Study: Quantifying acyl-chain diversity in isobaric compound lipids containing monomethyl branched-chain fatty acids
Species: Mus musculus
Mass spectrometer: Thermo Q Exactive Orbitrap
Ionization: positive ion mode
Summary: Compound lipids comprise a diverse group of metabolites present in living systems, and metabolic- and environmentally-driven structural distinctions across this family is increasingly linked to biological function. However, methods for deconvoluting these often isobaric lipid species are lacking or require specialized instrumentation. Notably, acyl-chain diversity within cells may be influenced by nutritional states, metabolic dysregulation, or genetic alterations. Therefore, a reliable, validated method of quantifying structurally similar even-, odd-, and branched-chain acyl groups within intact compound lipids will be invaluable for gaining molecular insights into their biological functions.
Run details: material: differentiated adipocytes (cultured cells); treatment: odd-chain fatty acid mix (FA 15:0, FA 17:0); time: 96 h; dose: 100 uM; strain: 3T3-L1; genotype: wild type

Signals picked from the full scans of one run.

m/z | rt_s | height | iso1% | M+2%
414.269 | 1212 | 6.5e5 | - | -
429.239 | 1212 | 5.6e5 | - | -
846.657 | 1212 | 4.3e5 | 66 | -
722.507 | 1212 | 3.8e5 | 34 | -
692.522 | 1213 | 2.1e6 | 43 | -
776.557 | 1213 | 1.6e6 | 45 | -
584.561 | 1213 | 8.5e5 | 47 | -
608.524 | 1213 | 7.4e5 | 42 | -
779.603 | 1213 | 3.7e5 | - | -
808.582 | 1214 | 3.6e6 | 50 | -
782.605 | 1214 | 3.1e6 | 45 | -
780.553 | 1214 | 1.1e6 | 57 | -
772.524 | 1214 | 4.3e5 | 63 | -
438.348 | 1214 | 4.0e5 | - | -
1559.181 | 1215 | 3.9e5 | - | -
696.648 | 1215 | 3.5e5 | 54 | -
766.534 | 1215 | 1.2e6 | 47 | -
786.676 | 1215 | 6.7e5 | 59 | -
1530.145 | 1215 | 5.2e5 | 81 | -
790.572 | 1215 | 4.3e5 | 54 | -
1554.176 | 1215 | 4.1e5 | - | -
1478.117 | 1215 | 4.1e5 | 110 | 38
787.527 | 1215 | 3.5e5 | - | -
740.519 | 1216 | 2.0e6 | 49 | -
603.534 | 1216 | 9.9e5 | 54 | -
820.582 | 1216 | 9.0e5 | 63 | -
1584.195 | 1216 | 6.8e5 | 107 | -
808.620 | 1216 | 6.8e5 | - | -
756.553 | 1217 | 2.6e6 | 50 | -
728.603 | 1217 | 2.3e6 | 47 | 15
727.546 | 1217 | 2.2e6 | - | -
818.604 | 1217 | 1.3e6 | 44 | -
1462.084 | 1217 | 1.2e6 | 73 | 42
1504.131 | 1217 | 1.1e6 | 84 | 46
1436.068 | 1218 | 2.4e6 | 72 | 42
710.592 | 1218 | 1.5e6 | 41 | 14
546.524 | 1218 | 1.1e6 | 34 | -
819.658 | 1218 | 8.6e5 | - | -
564.534 | 1218 | 7.2e5 | 35 | -
805.642 | 1218 | 6.8e5 | 59 | -
